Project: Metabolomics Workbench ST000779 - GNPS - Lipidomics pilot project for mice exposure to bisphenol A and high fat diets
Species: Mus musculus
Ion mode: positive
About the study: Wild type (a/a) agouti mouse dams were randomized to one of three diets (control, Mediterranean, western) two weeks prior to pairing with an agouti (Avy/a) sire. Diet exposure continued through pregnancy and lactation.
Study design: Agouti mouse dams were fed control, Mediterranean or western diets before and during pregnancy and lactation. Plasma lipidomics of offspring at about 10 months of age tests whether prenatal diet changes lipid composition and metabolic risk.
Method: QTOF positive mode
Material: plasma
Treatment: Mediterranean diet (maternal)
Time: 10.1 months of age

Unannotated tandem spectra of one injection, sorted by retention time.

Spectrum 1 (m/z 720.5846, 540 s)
n  m/z  height
1  649.5665  100
2  369.3516  59
3  720.5837  44
4  649.4639  42
5  579.5361  7
6  648.5615  5
7  335.2225  5
8  703.5676  4
9  317.2132  4
10  678.1511  2

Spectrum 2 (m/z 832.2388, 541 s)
n  m/z  height
1  832.2341  100
2  761.6072  51
3  355.0703  16
4  656.1713  9
5  638.1599  4
6  299.0624  3
7  429.0893  3
8  503.1100  3
9  281.0510  3
10  649.5142  2

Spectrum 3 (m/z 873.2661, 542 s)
n  m/z  height
1  832.1926  100
2  832.2393  97
3  873.2688  43
4  832.5829  35
5  656.1705  27
6  355.0702  17
7  761.6115  10
8  773.5121  6
9  649.5170  6
10  299.0626  6

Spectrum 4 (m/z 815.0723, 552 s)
n  m/z  height
1  725.5496  100
2  621.0407  55
3  603.0300  55
4  797.0594  41
5  815.0693  29
6  445.0226  19
7  427.0125  13
8  754.5514  6
9  184.0731  5
10  357.2049  5

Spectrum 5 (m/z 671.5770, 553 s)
n  m/z  height
1  636.5997  100
2  635.5975  17
3  369.3416  7
4  370.3406  6
5  342.3091  5
6  341.3054  5
7  654.6125  2

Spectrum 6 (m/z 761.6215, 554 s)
n  m/z  height
1  761.6124  100
2  733.5504  32
3  676.5934  18
4  675.5888  15
5  184.0734  6
6  59.0637  4
7  365.2091  2
8  648.5613  1
9  185.0767  1
10  733.6798  1

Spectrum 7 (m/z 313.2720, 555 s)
n  m/z  height
1  149.0225  100
2  313.2754  94
3  91.0549  53
4  205.0844  13
5  95.0874  7
6  83.0896  7
7  67.0549  4
8  57.0802  3

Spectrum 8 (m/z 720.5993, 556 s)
n  m/z  height
1  701.5446  100
2  369.3507  69
3  720.5914  43
4  701.6555  21
5  635.5981  20
6  579.5303  6
7  696.5948  4
8  703.5620  4
9  335.2223  3
10  685.5530  3

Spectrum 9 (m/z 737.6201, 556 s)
n  m/z  height
1  737.6104  100
2  369.3519  38
3  720.5903  31
4  701.5479  14
5  701.5944  12
6  701.6551  6
7  635.5967  6
8  579.5346  6
9  59.0642  5
10  678.1500  3

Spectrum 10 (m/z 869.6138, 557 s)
n  m/z  height
1  745.6234  100
2  869.6159  27
3  675.5895  24
4  737.6084  21
5  217.0173  18
6  811.5950  4
7  701.5549  2

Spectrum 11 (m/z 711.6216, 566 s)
n  m/z  height
1  689.6028  100
2  685.5512  17
3  649.6140  5
4  343.2232  5
5  650.6146  4
6  342.2122  2

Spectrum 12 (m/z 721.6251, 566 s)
n  m/z  height
1  711.5628  100
2  721.6252  90
3  689.6031  32
4  59.0637  8
5  685.5506  6
6  343.2231  4
7  341.2087  2
8  451.2202  2
9  342.2083  2

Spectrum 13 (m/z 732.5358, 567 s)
n  m/z  height
1  721.6209  100
2  721.4744  55
3  711.5638  43
4  689.6012  15
5  451.2182  4
6  721.2158  3
7  580.5331  3
8  647.5521  3
9  184.0732  2

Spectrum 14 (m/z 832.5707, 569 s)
n  m/z  height
1  817.6110  100
2  832.5823  56
3  656.1686  7
4  773.5085  6
5  649.5161  5
6  638.1600  2

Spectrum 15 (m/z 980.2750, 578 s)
n  m/z  height
1  980.2806  100
2  871.6805  34
3  429.0885  10
4  503.1075  8
5  355.0703  6
6  299.0621  3
7  281.0511  3
8  415.0374  2
9  963.2523  2
10  359.0290  2

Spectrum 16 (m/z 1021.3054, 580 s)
n  m/z  height
1  982.2775  100
2  1021.3089  55
3  981.8179  14
4  980.2798  5
5  429.0890  3
6  505.1065  3
7  503.1068  2
8  299.0628  2
9  59.0629  2
10  431.0913  2

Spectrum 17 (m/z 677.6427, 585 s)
n  m/z  height
1  677.6442  100
2  429.3725  91
3  617.1807  25
4  165.0908  14
5  217.0179  13
6  371.0506  5
7  411.3734  3
8  616.1761  3
9  191.1058  3
10  205.1221  2

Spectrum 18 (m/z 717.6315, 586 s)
n  m/z  height
1  717.6342  100
2  677.6440  83
3  369.3527  40
4  429.3746  33
5  617.1785  26
6  706.6168  15
7  367.3328  8
8  385.3455  4
9  558.1633  4
10  616.1779  4

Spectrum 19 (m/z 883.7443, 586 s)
n  m/z  height
1  847.6790  100
2  883.7476  20
3  842.7233  14
4  547.4749  2

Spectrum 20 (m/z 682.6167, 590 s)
n  m/z  height
1  682.6139  100
2  367.3332  86
3  369.3519  81
4  385.3447  63
5  147.1192  28
6  241.1954  12
7  622.1919  10
8  201.1665  9
9  159.1144  7
10  215.1777  4

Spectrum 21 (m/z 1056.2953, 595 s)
n  m/z  height
1  949.7280  100
2  1056.2985  43
3  1054.2963  36
4  355.0701  7
5  1053.9226  6
6  645.4837  4
7  429.0892  4
8  503.1073  4
9  669.4850  2

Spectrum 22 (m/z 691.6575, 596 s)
n  m/z  height
1  623.5016  100
2  691.6595  35
3  599.5012  32
4  337.2726  8
5  411.0498  7
6  217.0180  4
7  547.4714  3

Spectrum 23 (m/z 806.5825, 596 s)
n  m/z  height
1  623.5033  100
2  691.6588  69
3  599.5023  30
4  547.4728  18
5  184.0724  17
6  535.4708  15
7  509.4546  12
8  561.4871  10
9  507.4416  8
10  337.2734  8

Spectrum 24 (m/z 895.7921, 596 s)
n  m/z  height
1  574.4916  100
2  573.4880  74
3  878.7324  64
4  576.5072  41
5  624.5066  39
6  885.6763  34
7  598.4915  29
8  575.5023  25
9  548.4744  24
10  623.5034  18

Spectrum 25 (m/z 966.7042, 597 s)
n  m/z  height
1  599.5043  100
2  623.5050  51
3  337.2760  14
4  966.7062  12
5  920.7690  12
6  903.7452  10
7  601.5201  8
8  269.2283  4
9  287.2381  4
10  203.1799  4

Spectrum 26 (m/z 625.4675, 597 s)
n  m/z  height
1  625.4648  100
2  285.1701  25
3  303.1808  21
4  203.0929  8
5  237.0850  7
6  259.1202  5
7  339.2869  4
8  551.4269  4
9  219.0855  4
10  277.1296  4

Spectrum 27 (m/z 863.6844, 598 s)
n  m/z  height
1  863.6912  100
2  625.4693  39
3  625.5122  21
4  303.1807  13
5  197.0803  13
6  237.1009  3
7  277.1286  2
8  285.1685  2
9  221.1016  2
10  195.0439  2

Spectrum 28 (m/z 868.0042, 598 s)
n  m/z  height
1  863.6938  100
2  625.4697  15
3  625.5098  13
4  197.0801  8
5  303.1815  4
6  237.1038  2
7  863.7785  2

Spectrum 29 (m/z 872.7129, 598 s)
n  m/z  height
1  575.4935  100
2  574.4899  97
3  855.7349  83
4  601.5096  79
5  600.5057  67
6  573.4849  43
7  599.5004  25
8  577.5104  16
9  576.5051  15
10  863.6931  12

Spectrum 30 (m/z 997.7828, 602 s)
n  m/z  height
1  970.7877  100
2  649.5198  89
3  625.5195  57
4  623.5052  37
5  953.7628  16
6  339.2885  15
7  671.5011  15
8  676.5390  10
9  647.5042  8
10  195.0351  8

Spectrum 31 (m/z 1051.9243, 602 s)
n  m/z  height
1  1051.9159  100
2  997.8063  71
3  970.7831  19
4  184.0729  15
5  649.5182  13
6  1033.9202  7
7  625.5184  6
8  676.5384  6
9  623.5056  5
10  652.5393  5

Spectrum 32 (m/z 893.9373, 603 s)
n  m/z  height
1  879.7448  100
2  882.7560  72
3  561.4880  5
4  575.5102  5
5  858.7572  5
6  597.4914  4
7  537.4922  4
8  865.7265  4
9  577.5177  4
10  599.5031  4

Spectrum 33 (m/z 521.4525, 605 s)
n  m/z  height
1  445.3695  100
2  521.4553  100
3  427.3540  23
4  417.3700  14
5  399.3602  10
6  307.3024  8
7  289.2913  8
8  403.3620  8
9  359.0359  6
10  291.1919  6

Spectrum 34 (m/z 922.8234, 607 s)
n  m/z  height
1  601.5176  100
2  905.7592  56
3  623.5031  49
4  625.5187  47
5  599.5042  21
6  287.2385  12
7  575.5039  11
8  337.2752  11
9  339.2906  10
10  651.5345  10

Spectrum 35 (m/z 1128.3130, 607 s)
n  m/z  height
1  601.5192  100
2  625.5189  38
3  623.5027  31
4  1128.3182  17
5  599.5038  11
6  905.7578  10
7  339.2903  10
8  922.7849  10
9  337.2755  9
10  573.4874  6

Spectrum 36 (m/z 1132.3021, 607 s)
n  m/z  height
1  601.5194  100
2  1128.3173  55
3  625.5202  31
4  623.5012  27
5  905.7560  10
6  922.7884  10
7  429.0899  10
8  355.0694  9
9  599.5118  6
10  651.5396  5

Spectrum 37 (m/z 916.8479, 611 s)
n  m/z  height
1  913.7979  100
2  916.8421  79
3  903.7401  48
4  612.6091  10
5  264.2682  8
6  605.5518  2

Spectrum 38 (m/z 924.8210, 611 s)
n  m/z  height
1  576.5062  100
2  907.7672  87
3  603.5258  84
4  577.5099  84
5  602.5226  82
6  625.5115  45
7  627.5276  44
8  916.8447  43
9  575.5031  35
10  601.5174  34

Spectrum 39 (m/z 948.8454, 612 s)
n  m/z  height
1  627.5338  100
2  601.5186  77
3  931.7749  68
4  649.5181  42
5  625.5188  36
6  651.5349  35
7  575.5019  20
8  943.7150  17
9  623.5026  13
10  339.2891  11

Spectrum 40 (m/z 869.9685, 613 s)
n  m/z  height
1  860.7705  100
2  561.4861  72
3  563.5037  60
4  575.5011  56
5  601.5154  43
6  589.5177  40
7  587.5016  28
8  843.7459  7
9  573.4889  5
10  603.5398  3

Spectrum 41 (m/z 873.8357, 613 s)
n  m/z  height
1  576.5043  100
2  600.5054  89
3  575.5018  77
4  856.7458  73
5  578.5210  63
6  574.4902  61
7  599.5020  54
8  602.5209  46
9  577.5179  39
10  573.4873  36

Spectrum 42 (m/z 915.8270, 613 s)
n  m/z  height
1  881.7589  100
2  893.7028  67
3  893.8490  8
4  599.5016  7
5  59.0630  4
6  601.5216  4
7  863.7560  3

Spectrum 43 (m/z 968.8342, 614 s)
n  m/z  height
1  954.7606  100
2  963.8114  86
3  968.8277  68
4  963.7012  12
5  878.7280  11
6  903.7358  8
7  905.7485  5
8  88.0781  3

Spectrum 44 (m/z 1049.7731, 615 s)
n  m/z  height
1  998.8162  100
2  1049.7648  30
3  195.0358  28
4  653.5497  12
5  651.5320  9
6  677.5506  6
7  981.7889  5
8  649.5193  5
9  954.7599  4
10  968.8317  4

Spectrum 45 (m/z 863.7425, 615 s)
n  m/z  height
1  834.7524  100
2  549.4868  73
3  577.5169  51
4  561.4836  37
5  834.5997  36
6  822.7549  31
7  523.4721  28
8  575.5018  26
9  537.4871  24
10  563.5013  19

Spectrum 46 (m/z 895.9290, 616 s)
n  m/z  height
1  589.5185  100
2  587.5048  97
3  601.5191  93
4  886.7888  53
5  869.7628  15
6  599.5059  12
7  603.5361  7
8  615.5316  5
9  263.2370  3
10  573.4909  3

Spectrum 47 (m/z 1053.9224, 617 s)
n  m/z  height
1  980.7784  100
2  1053.9354  20
3  953.7572  15
4  184.0735  4

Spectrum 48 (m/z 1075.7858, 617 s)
n  m/z  height
1  980.7775  100
2  1053.9282  56
3  195.0360  25
4  1075.7885  17
5  953.7554  13
6  184.0734  8
7  1053.7246  2

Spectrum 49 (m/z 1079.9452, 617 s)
n  m/z  height
1  1079.9478  100
2  184.0732  14
3  980.7781  11
4  1053.9292  6
5  1075.7864  3
6  795.6754  2
7  195.0362  2
8  797.6918  1
9  953.7565  1
10  1075.9117  1

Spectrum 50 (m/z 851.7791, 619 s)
n  m/z  height
1  851.7806  100
2  577.5142  41
3  578.5161  25
4  551.4953  25
5  575.5043  21
6  549.4893  21
7  552.4981  16
8  579.5255  16
9  580.5286  13
10  550.4921  12

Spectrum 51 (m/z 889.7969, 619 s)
n  m/z  height
1  575.5038  100
2  889.7988  97
3  603.5355  55
4  601.5201  37
5  577.5199  33
6  59.0636  9
7  265.2538  5
8  339.2903  4
9  857.7653  2

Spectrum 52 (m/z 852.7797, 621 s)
n  m/z  height
1  852.7833  100
2  575.5033  99
3  578.5134  21
4  827.7085  18
5  579.5188  14
6  577.5112  13
7  551.4935  11
8  552.5020  10
9  553.5056  9
10  580.5259  6

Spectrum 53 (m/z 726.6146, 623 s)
n  m/z  height
1  601.5211  100
2  369.3534  56
3  629.5507  40
4  367.3372  23
5  381.3530  16
6  688.6094  14
7  688.5428  3
8  255.2125  3
9  161.1309  2
10  159.1234  2

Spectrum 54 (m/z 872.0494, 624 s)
n  m/z  height
1  858.7631  100
2  857.7576  36
3  602.5278  14
4  601.5200  13
5  840.7466  4
6  575.5027  4
7  576.5119  4
8  856.0466  3
9  545.4911  3
10  578.5155  2

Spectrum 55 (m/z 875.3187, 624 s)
n  m/z  height
1  575.5035  100
2  601.5192  98
3  577.5186  84
4  603.5353  20
5  576.5089  20
6  602.5251  20
7  578.5244  15
8  857.7620  14
9  858.7675  8
10  263.2382  4

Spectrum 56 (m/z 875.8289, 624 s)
n  m/z  height
1  602.5220  100
2  576.5063  100
3  575.5032  88
4  578.5211  85
5  601.5189  82
6  577.5181  75
7  604.5376  35
8  858.7650  34
9  603.5376  20
10  263.2383  6

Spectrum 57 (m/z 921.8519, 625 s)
n  m/z  height
1  905.7595  100
2  915.8144  81
3  623.5015  4

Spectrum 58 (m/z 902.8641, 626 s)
n  m/z  height
1  603.5251  100
2  602.5214  89
3  605.5402  64
4  604.5370  64
5  601.5164  51
6  885.7820  50
7  629.5423  15
8  600.5068  14
9  883.7745  12
10  628.5381  12

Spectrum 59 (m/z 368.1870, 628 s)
n  m/z  height
1  159.1196  100
2  145.1037  45
3  133.1025  40
4  255.2093  32
5  214.1589  29
6  173.1344  26
7  147.1158  23
8  161.8482  19
9  150.1362  18
10  136.1203  17

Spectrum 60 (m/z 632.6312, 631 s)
n  m/z  height
1  627.5323  100
2  371.3594  56
3  632.6332  26
4  264.2693  12
5  339.2925  6
6  216.1774  2
7  161.1284  2
8  195.0360  2
9  614.6115  2
10  282.2819  2
